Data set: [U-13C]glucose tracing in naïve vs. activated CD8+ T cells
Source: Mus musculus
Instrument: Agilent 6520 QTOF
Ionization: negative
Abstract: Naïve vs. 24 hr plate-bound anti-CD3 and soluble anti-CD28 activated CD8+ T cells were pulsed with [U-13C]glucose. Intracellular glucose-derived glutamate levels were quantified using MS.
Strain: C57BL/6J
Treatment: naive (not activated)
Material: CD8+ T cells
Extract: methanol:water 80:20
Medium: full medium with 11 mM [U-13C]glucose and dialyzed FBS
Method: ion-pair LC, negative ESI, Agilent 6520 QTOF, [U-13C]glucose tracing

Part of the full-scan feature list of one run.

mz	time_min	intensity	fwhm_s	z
1337.279	6.35	1.9e3	5	-
963.832	6.35	1.8e3	3	-
1506.726	6.35	1.6e3	3	1
1178.122	6.35	1.3e3	3	-
1574.714	6.35	1.2e3	4	-
1269.106	6.35	1.2e3	4	-
1541.213	6.35	1.2e3	2	-
1246.103	6.35	1.2e3	3	3
1405.074	6.35	1.1e3	2	-
827.357	6.36	3.6e3	4	-
997.324	6.36	3.6e3	3	2
895.345	6.36	3.3e3	3	2
1099.302	6.36	2.8e3	3	1
1133.297	6.36	2.7e3	3	2
1337.259	6.36	2.1e3	2	2
1371.256	6.36	2.0e3	3	1
250.965	6.36	1.9e3	7	-
1223.452	6.36	1.5e3	3	-
1439.239	6.36	1.5e3	3	-
1473.729	6.36	1.2e3	2	-
1291.426	6.36	1.2e3	3	-
1507.226	6.36	1.2e3	4	-
1223.779	6.36	1.1e3	2	-
963.331	6.36	3.4e3	3	1
793.364	6.36	3.3e3	5	-
1031.316	6.36	3.2e3	2	1
1065.308	6.36	2.9e3	2	1
1201.283	6.36	2.6e3	3	2
1167.289	6.36	2.4e3	2	1
1405.245	6.36	1.8e3	2	2
1235.780	6.36	1.4e3	2	-
1167.795	6.36	1.3e3	3	-
1382.080	6.36	1.2e3	2	-
1371.760	6.36	1.1e3	4	-
1070.320	6.36	2.6e3	2	-
1031.824	6.36	1.6e3	4	-
1308.279	6.36	1.6e3	2	-
1223.794	6.36	1.1e3	1	-
1002.334	6.37	3.0e3	2	1
1036.328	6.37	2.8e3	2	1
1104.313	6.37	2.7e3	2	1
832.365	6.37	2.6e3	2	-
1138.313	6.37	2.4e3	2	1
1206.295	6.37	2.2e3	2	1
1240.292	6.37	2.2e3	2	1
1172.304	6.37	2.0e3	1	1
1274.285	6.37	2.0e3	2	1
934.848	6.37	1.8e3	2	-
1342.270	6.37	1.7e3	2	-
1376.261	6.37	1.5e3	2	1
1444.256	6.37	1.5e3	1	-
1410.261	6.37	1.3e3	2	1
1512.238	6.37	1.3e3	1	1
1172.804	6.37	1.3e3	1	1
1478.244	6.37	1.1e3	1	2
968.340	6.37	3.3e3	2	1
1211.805	6.37	3.2e3	2	1
866.359	6.37	3.0e3	2	1
1279.792	6.37	2.7e3	1	1
1347.779	6.37	2.1e3	2	1
798.372	6.37	1.8e3	2	-
1415.765	6.37	1.7e3	1	1
1070.820	6.37	1.5e3	2	-
1002.836	6.37	1.4e3	2	2
1104.815	6.37	1.4e3	2	-
1206.795	6.37	1.3e3	2	-
1036.828	6.37	1.3e3	2	2
1342.771	6.37	1.2e3	2	-
1240.792	6.37	1.2e3	1	2
1308.779	6.37	1.1e3	2	-
973.850	6.38	1.8e3	1	-
968.841	6.38	1.7e3	2	-
1041.838	6.38	1.7e3	1	-
900.855	6.38	1.5e3	1	2
905.863	6.38	1.5e3	1	-
1109.824	6.38	1.3e3	1	2
805.886	6.38	1.1e3	3	-
1222.827	6.38	1.8e3	3	-
533.931	6.38	1.7e3	3	-
1008.343	6.38	1.3e3	1	2
1290.816	6.38	1.2e3	3	1
1426.786	6.38	1.1e3	1	1
1018.864	6.39	3.2e3	2	1
1154.840	6.39	2.0e3	2	1
1086.854	6.39	2.8e3	2	1
465.943	6.39	1.6e3	3	-
387.929	6.39	1.2e3	2	-
659.876	6.39	1.1e3	5	-
825.923	6.39	3.4e3	2	1
757.938	6.39	3.0e3	2	1
600.919	6.39	2.9e3	3	1
893.911	6.39	2.8e3	2	-
621.961	6.39	2.8e3	2	-
961.898	6.39	2.7e3	2	1
553.975	6.39	2.7e3	1	-
154.972	6.39	2.3e3	8	-
1029.888	6.39	2.1e3	2	1
1097.874	6.39	1.7e3	2	1
183.963	6.39	1.6e3	2	-
1165.861	6.39	1.2e3	1	1
319.937	6.39	1.2e3	2	-
904.934	6.39	1.2e3	1	-
972.922	6.39	1.1e3	1	-
836.949	6.39	1.1e3	1	-
1040.908	6.39	1.1e3	1	-
119.036	6.40	3.5e3	9	-
532.933	6.40	3.1e3	3	-
689.952	6.40	3.1e3	2	-
485.988	6.40	2.3e3	1	-
295.064	6.40	2.1e3	2	-
204.971	6.40	2.0e3	2	-
418.000	6.40	1.9e3	1	-
1045.009	6.40	1.8e3	3	-
110.984	6.40	1.5e3	1	-
455.914	6.40	1.2e3	2	-
591.885	6.40	1.2e3	1	-
385.932	6.40	3.6e3	2	-
464.944	6.40	2.7e3	2	-
804.881	6.40	2.2e3	3	-
591.892	6.40	1.1e3	3	-
521.905	6.41	3.3e3	1	-
308.918	6.41	1.4e3	5	-
243.965	6.41	1.1e3	2	-
646.856	6.42	2.8e3	2	-
928.831	6.42	2.4e3	2	-
850.814	6.42	1.7e3	2	1
996.820	6.42	1.6e3	2	-
763.840	6.42	1.5e3	2	-
899.813	6.42	1.4e3	1	-
240.929	6.42	1.4e3	4	-
469.909	6.42	1.3e3	2	-
537.899	6.42	1.3e3	2	-
605.886	6.42	1.2e3	2	-
1171.765	6.42	1.2e3	1	-
831.828	6.42	1.2e3	2	-
331.986	6.42	1.2e3	2	-
627.867	6.42	1.2e3	2	-
695.853	6.42	1.1e3	2	-
444.890	6.42	1.1e3	3	-
1035.793	6.42	1.6e3	1	-
1103.781	6.42	1.4e3	1	-
967.805	6.42	1.3e3	2	-
401.923	6.42	1.3e3	2	-
1064.807	6.42	1.2e3	2	-
918.802	6.42	1.1e3	2	-
1024.768	6.43	3.6e3	1	1
263.998	6.43	1.3e3	2	-
772.835	6.43	1.1e3	1	-
582.852	6.43	2.2e3	3	-
1092.754	6.43	2.0e3	2	-
878.760	6.43	1.7e3	2	-
1160.742	6.43	1.2e3	1	1
840.819	6.43	1.1e3	1	2
611.838	6.43	1.1e3	3	-
718.826	6.43	1.7e3	2	-
650.842	6.43	1.5e3	2	-
516.844	6.43	1.5e3	3	-
732.788	6.43	1.2e3	2	-
577.832	6.43	1.1e3	4	-
894.763	6.44	2.1e3	3	-
551.840	6.44	1.4e3	3	-
619.831	6.44	1.3e3	3	-
653.819	6.44	1.2e3	5	-
962.749	6.44	1.2e3	1	-
543.847	6.44	1.2e3	3	-
826.772	6.44	3.3e3	2	1
480.869	6.44	2.3e3	3	-
380.867	6.44	1.9e3	2	-
585.837	6.44	1.3e3	2	-
514.865	6.44	1.1e3	3	-
900.726	6.45	1.7e3	4	-
244.896	6.45	1.5e3	6	-
312.885	6.45	1.5e3	5	-
693.792	6.45	1.2e3	3	-
156.027	6.45	2.9e3	2	-
136.983	6.45	2.9e3	8	-
274.123	6.45	2.9e3	2	-
832.739	6.45	2.2e3	4	-
224.015	6.45	2.1e3	2	-
89.042	6.46	2.5e3	3	-
186.938	6.46	1.9e3	6	-
303.039	6.46	1.4e3	3	-
968.713	6.46	1.1e3	3	-
230.078	6.47	2.6e3	3	-
622.812	6.47	2.3e3	4	-
86.986	6.47	2.0e3	8	-
100.031	6.47	1.2e3	3	-
117.037	6.47	1.1e3	3	-
136.051	6.47	3.0e3	3	-
154.062	6.47	2.2e3	4	-
656.896	6.47	2.0e3	2	-
446.975	6.47	1.6e3	2	-
91.031	6.47	1.3e3	2	-
546.820	6.47	1.2e3	5	-
557.806	6.47	1.1e3	3	-
974.678	6.47	1.1e3	2	-
300.932	6.47	2.6e3	5	-
764.755	6.47	1.9e3	4	-
110.045	6.47	1.8e3	3	-
628.778	6.47	1.5e3	3	-
